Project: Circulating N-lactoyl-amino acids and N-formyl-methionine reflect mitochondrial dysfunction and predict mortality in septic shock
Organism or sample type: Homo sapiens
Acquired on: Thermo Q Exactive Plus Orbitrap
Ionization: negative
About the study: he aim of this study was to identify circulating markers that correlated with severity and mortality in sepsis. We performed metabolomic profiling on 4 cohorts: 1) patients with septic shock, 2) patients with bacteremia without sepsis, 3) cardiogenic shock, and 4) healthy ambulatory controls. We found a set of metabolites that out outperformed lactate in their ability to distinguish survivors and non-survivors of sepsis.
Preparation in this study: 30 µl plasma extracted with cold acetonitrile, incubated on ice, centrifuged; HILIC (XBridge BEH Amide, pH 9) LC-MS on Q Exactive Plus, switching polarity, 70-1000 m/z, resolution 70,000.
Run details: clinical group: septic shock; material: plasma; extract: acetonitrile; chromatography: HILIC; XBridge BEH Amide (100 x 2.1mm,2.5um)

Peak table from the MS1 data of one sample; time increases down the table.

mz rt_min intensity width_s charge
153.017 5.20 7.9e5 13 -
368.049 5.20 6.7e5 5 -
282.084 5.20 6.5e5 6 -
76.040 5.20 6.4e5 13 -
117.019 5.20 6.2e5 9 -
425.142 5.20 4.7e5 5 -
261.059 5.20 4.3e5 14 -
434.021 5.20 3.3e5 5 -
375.130 5.20 3.0e5 9 -
152.056 5.20 3.0e5 12 -
407.096 5.20 2.8e5 14 -
169.070 5.20 2.7e5 12 -
412.039 5.20 2.0e5 5 -
431.162 5.20 1.8e5 5 -
183.061 5.20 1.8e5 13 -
207.051 5.20 1.7e5 16 -
86.001 5.20 1.4e5 13 -
107.042 5.20 1.2e5 9 -
178.072 5.20 1.0e5 17 -
226.083 5.20 9.7e4 15 -
282.119 5.22 6.5e5 5 -
143.024 5.22 5.3e5 14 -
215.067 5.22 3.0e5 5 -
259.077 5.22 2.8e5 15 -
112.986 5.22 2.7e5 5 -
324.072 5.22 2.5e5 5 -
195.088 5.22 2.0e5 6 -
181.029 5.22 1.7e5 5 -
495.223 5.22 1.6e5 5 -
546.172 5.22 1.2e5 9 -
210.071 5.22 1.0e5 10 -
128.010 5.22 9.9e4 20 -
195.051 5.22 8.0e4 11 -
321.113 5.24 5.2e5 8 -
253.057 5.24 4.6e5 15 -
321.080 5.24 3.7e5 15 -
130.051 5.24 3.5e5 8 -
547.169 5.24 3.3e5 15 -
369.110 5.24 2.5e5 17 -
162.041 5.24 1.9e5 13 -
217.108 5.24 1.9e5 5 -
91.004 5.24 1.8e5 14 -
109.041 5.24 1.6e5 18 -
92.975 5.24 8.4e4 79 -
166.984 5.24 6.2e4 11 -
125.018 5.26 3.7e5 5 -
159.041 5.26 9.8e4 5 -
158.082 5.28 8.6e5 5 -
353.105 5.28 6.4e5 4 -
145.014 5.28 5.1e5 6 -
347.044 5.28 4.0e5 4 -
464.208 5.28 3.9e5 5 -
160.089 5.28 3.9e5 5 -
411.127 5.28 3.5e5 5 -
458.188 5.28 3.2e5 5 -
379.013 5.28 2.8e5 4 -
319.067 5.28 2.7e5 6 -
286.025 5.28 2.6e5 4 -
256.094 5.28 2.1e5 4 -
230.103 5.28 1.4e5 7 -
157.051 5.28 8.1e4 12 -
314.093 5.28 7.9e4 6 -
126.905 5.28 6.7e4 16 -
127.015 5.28 6.4e4 11 -
156.001 5.28 5.2e4 10 -
183.029 5.30 6.8e5 6 -
187.098 5.30 5.1e5 6 -
245.043 5.30 4.5e5 5 -
278.981 5.30 4.2e5 5 -
181.001 5.30 2.2e5 8 -
112.999 5.30 2.0e5 8 -
225.088 5.30 1.8e5 5 -
199.007 5.30 1.4e5 19 -
87.020 5.30 1.2e5 23 -
88.988 5.30 1.2e5 5 -
111.031 5.30 8.3e4 7 -
122.025 5.30 7.2e4 6 -
128.045 5.30 4.7e4 7 -
147.030 5.31 3.4e5 37 -
386.060 5.31 2.1e5 5 -
97.005 5.31 9.4e4 5 -
100.004 5.31 7.5e4 23 -
124.040 5.31 6.2e4 27 -
157.087 5.31 5.1e4 7 -
329.099 5.33 5.4e5 5 -
144.030 5.33 5.2e5 6 -
191.020 5.33 4.2e5 8 -
563.016 5.33 4.0e5 4 -
322.083 5.33 3.6e5 4 -
167.092 5.33 3.3e5 7 -
166.948 5.33 3.2e5 7 -
293.114 5.33 1.8e5 5 -
211.028 5.33 1.7e5 7 -
415.184 5.33 1.5e5 6 -
105.047 5.33 1.3e5 23 -
157.123 5.33 1.2e5 18 -
334.840 5.33 1.1e5 7 -
114.936 5.33 5.3e4 7 -
372.130 5.35 9.2e5 4 -
157.062 5.35 5.1e5 5 -
